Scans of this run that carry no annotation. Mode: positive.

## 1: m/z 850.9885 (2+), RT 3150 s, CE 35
792.4573 100
1260.7179 60
1470.7745 42
735.9329 42
898.6066 23
632.8705 20
1151.8242 20
803.2756 18
959.6097 17
441.3994 15
1261.8329 14
550.2703 12
742.3242 10
1471.9030 9
731.0211 8
1094.8435 8
607.1498 7
1034.7081 7
633.5297 6
1264.9318 5
1016.6693 4
721.7370 4
437.2157 3
672.6020 3
804.2746 3

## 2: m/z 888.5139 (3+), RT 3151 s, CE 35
849.6497 100
1217.2207 54
1217.9240 33
1950.0848 29
1112.6350 28
961.9514 25
1951.8793 23
1111.9987 22
1985.8163 19
742.4942 15
756.8981 15
1971.5758 14
811.9933 12
1094.7444 12
783.5134 11
1151.9111 9
941.3856 9
1938.3220 9
1399.6241 8
1975.6532 8
785.4955 7
1979.7883 7
731.2194 6
1976.4822 6
867.2812 6
1274.1866 5
900.1483 5
1512.7919 5

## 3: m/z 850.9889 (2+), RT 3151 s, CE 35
792.4076 100
1260.8706 54
1470.8534 41
735.9113 30
1151.8149 22
632.9074 16
898.7006 14
803.3251 11
742.3586 9
731.0209 8
959.9324 8
550.2648 7
959.2651 6
793.2919 6
441.3442 6
1095.3092 5
953.4217 5
685.3943 5
1068.1948 5
1133.8053 4
722.0143 4
893.7514 4
789.7079 4
802.6935 4
781.6281 4
1022.2617 4
1265.1726 3
935.5144 3

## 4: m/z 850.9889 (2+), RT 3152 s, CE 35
792.4648 100
1260.6768 60
1470.8948 47
735.9229 45
632.8714 22
1151.7390 19
898.6831 15
959.6144 15
803.2816 14
550.1536 13
441.3176 11
731.0682 11
742.5132 11
1094.8069 8
437.1456 7
1261.6943 7
607.2960 6
1472.0466 6
721.8298 5
778.2885 4
1016.5468 3
1034.7325 3

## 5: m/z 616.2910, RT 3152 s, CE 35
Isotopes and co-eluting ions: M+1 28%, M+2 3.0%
518.4007 100
598.2939 57
536.3359 36
184.1228 5

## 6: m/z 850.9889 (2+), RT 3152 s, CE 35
792.6431 100
736.0656 34
1260.7019 33
1470.8402 27
1261.7755 20
1471.8896 19
898.6780 14
632.9611 13
1151.8075 12
959.6481 12
803.2919 12
742.5594 10
550.2584 8
731.2602 8
1152.8907 7
441.3029 7
633.5726 6
721.9687 5
437.1671 4
607.3802 4
960.7155 4
899.7344 4
778.6984 4
793.5760 3
804.3936 3
1094.7544 3

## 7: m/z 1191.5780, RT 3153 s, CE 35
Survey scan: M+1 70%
1039.4231 100
951.2128 66
1124.8030 64
798.7919 61
830.6853 59
761.2457 53
1093.1561 42
1121.6681 38
927.4113 38
631.8278 35
1064.9246 35
1156.3256 27
1118.6973 25
785.9467 24
817.0778 20
860.0331 17
657.4681 17
1116.4438 17
787.7496 16
538.4703 16
595.4849 14
1173.5022 14
1114.8145 13
701.2987 11
856.6678 10
654.6181 9
918.8446 5

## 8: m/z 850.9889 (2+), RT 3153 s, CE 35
792.3768 100
1260.7152 54
735.9568 49
1470.7909 49
632.8943 22
959.5696 21
1151.8827 20
793.1329 18
803.3496 16
898.6794 15
742.3624 12
731.0372 12
441.2734 11
1471.9467 10
721.9211 9
1261.6976 9
550.2017 8
607.1873 7
1094.6333 6
437.2724 4
977.6922 3

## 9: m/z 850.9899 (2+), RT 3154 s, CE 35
792.3976 100
1470.8629 53
1260.7875 46
735.9783 30
959.6213 21
898.7136 18
1151.7794 17
803.1983 14
633.0143 11
742.4638 10
550.2900 8
1264.7079 6
721.8270 5
731.0261 5
441.2863 5
437.2386 4
1094.9158 4
607.1680 3

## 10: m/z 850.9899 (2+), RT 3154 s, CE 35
792.6222 100
736.0554 35
1260.7531 33
1470.7529 24
1261.6782 24
633.1783 19
1471.8710 18
731.2857 13
1151.8083 13
959.5800 12
898.6476 11
742.4709 9
803.3463 8
441.4153 6
1152.7686 6
550.2224 6
960.7221 6
437.0602 5
804.3394 5
793.6066 5
899.7191 4
722.0117 4
607.2582 4
1094.6016 3

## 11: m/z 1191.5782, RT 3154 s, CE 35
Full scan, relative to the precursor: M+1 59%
1155.9299 100
1051.1824 51
829.3202 33
1046.1002 33
1174.7194 21
1007.7030 18
993.9246 18
1086.9720 15
898.5355 15
1124.4680 13
914.4860 11
997.6136 9
1092.8916 7
511.0120 6
705.3336 3

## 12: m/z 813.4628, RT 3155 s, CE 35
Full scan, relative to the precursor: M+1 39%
615.3832 100
457.3252 72
439.3944 59
597.3864 24
421.3329 23
773.9511 15
579.6194 12
681.9357 10
273.1017 6
794.8495 5
601.1264 5
338.8873 4
650.8093 4
633.0334 4
770.4718 4
361.1497 4
775.1642 3
789.8819 3
768.7537 3

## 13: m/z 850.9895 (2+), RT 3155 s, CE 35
792.9322 100
736.0942 54
1260.7229 40
792.3289 38
1470.8927 35
1471.9619 33
1261.7277 31
633.3075 28
803.1768 19
731.3238 14
742.3564 13
898.6335 12
1151.7087 12
550.2165 12
960.6083 11
441.3441 10
899.7545 10
1152.8516 9
959.5034 8
804.4782 6
1094.8176 6
1472.9427 6
722.1091 6
607.3969 6
743.4145 6
737.1161 5
437.0800 5
442.4359 3

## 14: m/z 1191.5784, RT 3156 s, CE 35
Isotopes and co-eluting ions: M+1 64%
1150.3638 100
614.4060 66
576.0340 45
707.6783 31

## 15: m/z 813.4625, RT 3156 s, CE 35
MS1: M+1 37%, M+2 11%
615.2300 100
457.3288 57
597.2866 37
439.2665 35
421.3209 27
633.1315 14
523.2944 12
748.4077 11
800.7620 10
764.5748 8
795.1472 7
321.2559 5
579.5792 5
689.3029 4
756.2653 4
383.9008 4
651.3063 4
429.1222 4
752.1654 4
329.3950 4
542.0385 3
681.6749 3
615.8716 3
625.1256 3
403.4163 3
379.2298 3

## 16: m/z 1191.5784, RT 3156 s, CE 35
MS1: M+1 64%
1035.7971 100
1093.4377 77
1081.2642 58
1133.9207 56
1169.6056 38
1114.6949 37
1085.4683 37
1074.8818 36
1159.0671 33
1154.7129 32
1055.3934 32
315.3635 20
1077.1107 19
887.2974 18
992.9779 16
742.6149 13
597.2281 9
657.5890 9
379.0475 7

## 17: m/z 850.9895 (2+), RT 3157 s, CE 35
793.1110 100
736.5708 31
1471.8444 24
1261.7614 24
1472.9192 21
1262.8241 15
731.6221 11
899.6984 11
633.3387 10
1152.7821 10
1260.7799 9
633.9760 8
804.2313 6
803.2436 6
1153.6814 6
960.6376 6
959.6597 5
742.4243 5
743.4223 5
441.3813 5
898.7021 4
550.2131 4
1151.8799 4
1470.8315 4
961.5852 3

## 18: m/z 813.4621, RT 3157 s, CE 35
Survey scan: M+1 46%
615.3234 100
457.3447 93
597.4828 52
439.4781 49
633.1925 25
421.3804 25
660.1387 18
768.4036 15
744.0853 13
579.5506 12
802.6010 11
727.0864 10
716.1108 10
798.4357 9
797.2999 8
523.8531 8
496.3800 8
718.1320 7
658.8776 7
286.9693 6
422.1725 6
355.2949 6
661.9668 6
650.8791 5
715.3189 5
682.3657 5
748.6888 5
476.3301 5

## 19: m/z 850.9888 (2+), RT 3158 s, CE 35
793.4195 100
792.7791 62
736.5766 52
1261.8561 50
1472.8582 47
1471.9950 40
1262.7998 39
1260.9766 30
731.6392 28
633.7803 25
804.3965 24
1153.7078 20
743.3975 18
794.0549 17
960.7963 16
959.6086 14
1152.6625 13
441.3854 13
961.8382 11
803.3077 10
550.2148 10
898.7873 9
1470.8339 9
551.3440 9
779.1859 8
899.6536 8
409.2573 7
1096.9192 6

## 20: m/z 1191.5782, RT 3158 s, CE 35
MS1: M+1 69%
1113.3662 100
1180.2856 42
1176.6072 37
1162.0164 32
1138.2061 28
952.9513 25
1042.4692 21
805.4370 16
609.6183 15
1171.4719 13
1175.4165 11
1146.8914 11
845.6384 11
788.5276 11
452.9185 7
883.3225 5
1091.4219 5
752.4556 3

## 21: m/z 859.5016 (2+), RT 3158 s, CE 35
1063.5471 100
793.0390 98
921.0869 91
818.8991 62
969.5850 56
914.5569 49
991.1204 48
1460.2062 48
830.7463 47
1193.6597 46
916.6150 46
994.6452 45
1124.7079 41
1049.1444 40
1013.1584 37
1648.0170 36
1027.0453 32
1306.3948 30
844.9870 29
671.0485 29
704.1586 28
730.3903 25
619.3334 25
1106.7750 25
836.3953 23
1276.6968 23
1208.1570 23
1024.5483 23

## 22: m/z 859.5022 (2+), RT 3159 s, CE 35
994.1241 100
1496.4198 82
820.1841 80
605.5109 69
1063.5381 60
1044.4351 53
916.4224 45
830.8901 45
883.5833 43
1020.1473 40
608.7704 37
795.6106 37
828.0822 31
744.6237 30
821.1887 30
939.1309 28
1037.9224 27
671.0956 26
779.4605 24
702.5086 23
1513.5842 23
832.6447 23
846.2236 22
756.8716 22
508.4346 21
777.7672 20
725.7404 19
1056.3171 19

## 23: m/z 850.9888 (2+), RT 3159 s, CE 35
793.1174 100
736.5618 42
1261.6726 28
1471.9667 20
1472.9061 19
633.3557 16
1262.7146 16
1471.2927 12
1260.7013 11
899.6119 9
1152.7715 7
803.3177 7
960.5972 6
441.2642 6
804.3683 5
742.5043 5
550.1930 5
898.6509 5
743.3727 5
1153.9257 4
959.6630 4
722.9304 4
1151.9233 4
961.6067 4
1016.7361 3

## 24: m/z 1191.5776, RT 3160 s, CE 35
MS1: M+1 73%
1086.7787 100
1134.7299 55
1171.3617 45
778.4360 41
1066.2229 33
1174.7168 31
543.1824 27
1030.0347 18
1167.7983 17
658.4283 16
688.5538 14
341.3092 12
1139.4121 12
527.3681 11
601.2955 9
1127.5046 5

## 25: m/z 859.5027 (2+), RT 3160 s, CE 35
787.4158 100
797.1844 95
743.9000 75
1059.2310 44
1168.1118 38
436.1601 29
1264.1615 28
318.1773 22
728.7183 19
1205.7997 12
1675.8463 10
1398.1115 7

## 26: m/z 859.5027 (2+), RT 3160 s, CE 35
809.7827 100
976.1851 81
914.7587 74
937.7595 72
864.1453 68
975.4809 68
1017.5612 66
981.8726 60
915.6481 57
822.9578 47
823.7075 42
1150.1757 42
785.8757 40
799.0079 40
1056.7792 35
1123.6147 32
838.0952 31
1483.6700 31
1241.1091 30
842.5411 30
488.5328 29
1228.8320 27
817.6319 25
720.2654 25
1132.0310 24
547.7231 24
717.8710 22
625.7836 22

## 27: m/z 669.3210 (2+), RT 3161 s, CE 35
426.3225 100
427.4074 91
651.3151 78
658.4931 49
657.7649 44
645.3510 42
569.0479 39
627.3423 38
1205.5243 37
993.5794 34
650.3237 33
414.3002 31
540.6385 31
769.2305 30
827.9415 29
767.3992 29
715.3207 27
465.2460 27
633.6114 26
649.3773 26
881.5181 26
802.5799 25
630.0538 24
616.4980 23
343.1145 23
642.8832 22
510.2630 22
632.9843 22

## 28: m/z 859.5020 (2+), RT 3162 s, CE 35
938.7662 100
1134.0173 73
844.1390 71
883.5952 56
1144.2183 55
774.0604 50
805.1649 45
1367.2306 39
908.2171 39
795.6498 36
717.3090 36
1699.1902 34
841.3168 32
606.3882 30
1220.7694 28
1205.4989 27
844.8600 27
726.5014 27
1063.7144 26
1108.8285 26
500.4693 25
890.4003 24
832.3129 24
553.4418 22
1546.1049 22
1694.8187 21
693.4467 19
792.5024 18

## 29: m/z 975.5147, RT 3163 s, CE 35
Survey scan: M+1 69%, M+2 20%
964.8764 100
926.5499 98
909.8076 98
831.0178 86
615.5227 59
814.3060 45
776.2815 43
633.1154 34
806.5942 27
963.7195 27
643.6685 25
458.4934 22
347.3192 21
616.3544 20
483.2059 19
914.0054 17
507.8095 13
612.3000 12
614.6194 11
457.4744 11
580.3987 11
597.5546 9
422.2672 8
421.3069 8
634.1129 8
448.9748 8
965.5933 8

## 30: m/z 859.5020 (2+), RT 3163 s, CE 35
909.2773 100
916.1131 90
794.4676 89
833.4752 87
912.4600 80
934.3028 70
963.5494 62
826.8906 52
705.6188 46
582.8434 46
673.1964 39
914.8069 38
401.2674 35
685.5632 34
696.8975 34
463.0842 30
823.1252 27
610.9175 27
385.4036 27
957.0186 25
1017.6611 24
1494.7897 20
786.3961 20
917.0696 19
726.5194 19
1291.3802 19
884.7930 18
1712.8468 16

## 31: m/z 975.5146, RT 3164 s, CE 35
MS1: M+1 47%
896.6230 100
886.5662 89
956.9151 81
939.6514 68
795.8565 67
813.2962 41
515.5707 38
829.3922 37
967.1477 37
616.6174 35
957.8229 33
864.4418 31
458.0709 28
959.5667 28
632.9350 26
747.7927 23
855.4202 23
421.9439 23
818.8401 21
580.5814 17
730.2645 17
545.6165 16
895.0391 15
917.1118 14
633.9997 13
800.7241 13
937.5839 11
835.2022 9

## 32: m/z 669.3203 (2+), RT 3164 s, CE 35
426.2371 100
427.3263 94
651.4899 33
488.0703 28
619.8348 27
650.8190 20
929.4846 15
872.4977 14
937.1080 14
657.6232 13
750.2720 13
627.0031 12
536.3359 12
785.1262 11
596.3381 11
892.2410 9
805.5637 9
628.9721 9
744.5834 8
739.5281 7
646.3626 7
373.1940 7
244.7627 7
569.2540 7
759.8276 7
555.3793 6
540.3785 6
587.4316 6

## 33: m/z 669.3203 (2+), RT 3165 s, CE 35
427.2420 100
426.2131 85
651.2776 62
488.0976 23
487.1876 15
589.3280 10
497.3301 10
1207.3414 10
658.9573 9
641.4835 9
585.2672 8
604.2111 8
626.2614 7
1056.5100 7
587.4318 6
877.8594 6
547.7333 6
606.5606 6
218.0550 6
244.9711 6
773.1107 6
660.5174 5
578.5197 5
652.2119 5
731.4344 5
540.4694 5
925.7006 5
490.3985 5

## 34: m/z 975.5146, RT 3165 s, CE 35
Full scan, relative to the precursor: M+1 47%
949.7980 100
457.4550 98
962.6171 91
912.2831 90
908.6377 86
616.1808 79
738.3555 45
676.5750 43
907.8375 38
644.0869 36
921.5112 33
634.4459 31
653.4644 29
932.3256 22
675.6058 20
554.6909 17
920.1458 15
798.5292 14
692.8506 13
815.1244 12
707.1119 11
838.7128 9
955.3979 9
705.8320 9
834.5006 9
900.7947 7

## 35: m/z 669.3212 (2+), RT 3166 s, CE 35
427.3411 100
426.2347 59
651.1025 44
488.0906 14
459.0166 13
749.7944 11
763.0872 10
937.4329 10
651.7336 10
542.9711 9
478.5289 9
800.5526 8
792.4370 8
538.6563 8
761.2299 8
539.3305 7
516.5356 7
750.5834 7
1113.8987 7
686.6617 6
605.2697 6
654.1066 6
523.5408 6
569.1733 6
589.3244 6
817.6349 5
340.2115 5
587.1362 5

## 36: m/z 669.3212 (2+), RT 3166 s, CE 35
427.3294 100
651.3790 62
426.3968 49
652.4080 16
488.1913 13
808.9996 12
636.6970 12
654.3486 11
433.6599 10
737.4121 9
766.9141 9
954.1938 8
972.4512 8
833.7634 7
702.4080 7
538.2648 6
861.6750 6
539.4874 5
1057.7100 5
937.1592 5
589.1291 4
751.8626 4
221.2695 4
631.4909 4
613.0362 4
331.8470 4
633.5466 4
623.1450 4

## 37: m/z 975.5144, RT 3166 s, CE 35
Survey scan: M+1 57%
956.2053 100
490.4605 94
927.3611 86
912.6625 73
924.8044 58
576.5063 53
909.2276 46
581.5081 38
441.2712 34
509.0851 34
515.3677 32
557.1555 31
848.3894 28
653.4299 18
919.5748 17
782.5058 16
524.3655 14
633.1015 12
617.4617 11
743.0766 9

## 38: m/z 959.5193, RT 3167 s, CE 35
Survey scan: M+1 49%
930.6395 100
681.4932 95
929.3038 88
886.2042 81
855.0589 75
828.6440 66
513.2851 63
949.9161 62
938.3828 60
776.1738 58
887.2264 58
871.0915 55
829.5220 54
763.0953 54
613.3595 49
656.7291 46
796.9507 43
943.5245 42
860.4608 42
724.3714 40
666.6269 35
742.4641 34
884.3409 34
699.2183 29
530.6190 23
661.6672 23
798.4681 23
932.4261 19

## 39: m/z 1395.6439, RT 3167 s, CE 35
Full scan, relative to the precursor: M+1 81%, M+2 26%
1097.9786 100
1376.8004 44
980.5747 44
1118.0365 41
1151.4043 17
1249.7212 11
383.9192 5

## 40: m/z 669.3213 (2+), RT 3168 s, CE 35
427.2780 100
651.4016 72
426.3372 51
487.7798 30
596.2504 22
908.1577 21
539.6833 20
585.0135 12
606.2900 11
510.4080 11
1030.7301 10
1214.2101 8
433.2854 7
615.5875 7
937.5255 7
244.7400 7
732.0979 6
569.4573 6
488.4838 5
1275.6808 5
446.3949 5
1205.9940 4
341.3174 4
694.4083 4
509.6145 4

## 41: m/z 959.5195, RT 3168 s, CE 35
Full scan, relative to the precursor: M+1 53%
935.6800 100
942.3784 97
905.6409 84
882.6885 55
814.5300 48
769.5955 45
632.4696 44
821.5059 41
868.8205 40
902.2704 33
813.8909 32
916.7621 31
884.3878 25
892.0052 20
578.2596 20
560.3381 14
780.4085 14
438.2996 13
760.3585 11
923.2451 10
614.3350 9

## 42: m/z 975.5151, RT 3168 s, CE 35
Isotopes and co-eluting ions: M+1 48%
824.0937 100
912.1325 65
921.9529 43
615.8290 36
937.9900 31
941.7505 30
439.4761 28
960.7515 28
900.1454 27
958.7369 24
818.4993 23
746.1909 19
457.2495 17
633.1696 16
673.5236 14
690.2947 10
949.7280 9
843.3914 9
404.7631 9
683.6245 9
423.4979 6
918.2365 6

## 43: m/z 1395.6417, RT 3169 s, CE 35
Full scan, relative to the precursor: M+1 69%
1371.9220 100
1242.7236 66
731.1739 64
1117.8765 41
615.9104 39
1350.8158 39
756.7981 32
901.1935 27
1099.4133 22
1069.2853 22
1298.8458 20
1152.0446 18
684.2981 12
819.8877 11
1316.0059 9
1135.7004 9
767.6528 8
1336.4979 6
1302.1107 5
1243.6326 5

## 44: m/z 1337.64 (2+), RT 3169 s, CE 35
1991.1901 100
1939.0685 59
1866.7421 33
1986.7112 30
1963.6501 29
1968.0364 23
1972.6444 21
1999.6511 15
1917.0265 13
1423.5294 10
1485.8721 8
1403.5693 8
1311.6307 8
1996.8113 7
1974.4957 7
1960.3572 6
1943.7737 5
1952.7650 5
1650.4640 5
1990.0221 5
1886.8729 5
1999.0260 5
1238.4731 5
981.1582 4
1523.0532 4
1994.5192 4
1958.0978 4
1977.5033 4

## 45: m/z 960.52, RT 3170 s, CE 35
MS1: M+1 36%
922.0928 100
900.0084 79
943.9233 60
883.8012 57
893.7977 47
926.7549 41
928.3314 40
916.5157 39
950.8796 34
820.9818 29
733.8033 24
889.6260 21
624.4766 20
696.6950 17
911.4074 15
942.5844 15
659.7489 14
923.5416 14
539.1223 13
899.3583 13
798.4961 13
441.4459 11
470.2252 11
888.3708 7
534.3082 7
541.2191 6
809.0981 5
497.3270 5

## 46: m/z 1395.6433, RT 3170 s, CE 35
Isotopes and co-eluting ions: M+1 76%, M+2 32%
1289.0308 100
1150.8491 30
1094.8838 24
553.9493 6
1184.0637 5

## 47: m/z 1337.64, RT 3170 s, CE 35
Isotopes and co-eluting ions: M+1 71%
1310.2222 100
552.0997 59
1290.2019 58
1096.5162 52
859.1901 48
440.7437 42
1238.5083 39
1180.7489 35
1069.6456 34
389.7958 33
1050.4495 26
833.2689 25
1223.2672 21
771.7234 19
1219.9180 17
1291.9426 17
1205.6917 16
1167.0642 14
1110.3616 12
1252.9856 10
1207.3022 7

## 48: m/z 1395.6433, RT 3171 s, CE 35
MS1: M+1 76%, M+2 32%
1294.9086 100
1225.3339 86
1078.8705 78
1194.1113 51
1264.6328 50
987.5872 37
1240.7604 37
1146.5870 11

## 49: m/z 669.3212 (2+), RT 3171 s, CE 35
427.3124 100
652.3754 79
696.5955 64
643.8384 62
765.4506 58
752.4953 40
1138.5100 38
431.6779 37
426.2089 36
653.0784 35
634.5742 34
488.1006 24
907.9517 23
569.5760 19
359.3418 18
633.7242 17
651.3140 15
650.3647 15
644.6052 12
932.6184 11
907.2621 11
776.6718 10
960.2986 9
489.0583 9
614.4807 7
606.6461 6
241.0390 6
628.6473 5

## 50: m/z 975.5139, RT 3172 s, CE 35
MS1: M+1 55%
615.1011 100
457.3426 69
813.1614 54
956.6765 50
632.9164 46
439.3005 44
950.4656 40
790.3297 26
421.1821 25
597.6204 25
325.0469 20
963.7610 20
799.1651 18
615.8641 18
962.9302 17
808.3721 15
505.4865 13
381.4647 11
379.0155 8
741.3607 7
500.4857 6
482.9984 6
455.3921 6
785.3007 5
650.6292 5
474.9055 5
579.5542 4
585.5232 4

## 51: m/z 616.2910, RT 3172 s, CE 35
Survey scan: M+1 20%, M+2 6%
518.3323 100
536.2250 32
598.4951 21
597.8386 6

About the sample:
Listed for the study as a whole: food metagenome, blank sample
Acquired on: LTQ-FT (Thermo Fisher Scientific)
Run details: food: Pork hum; organism: food metagenome
Data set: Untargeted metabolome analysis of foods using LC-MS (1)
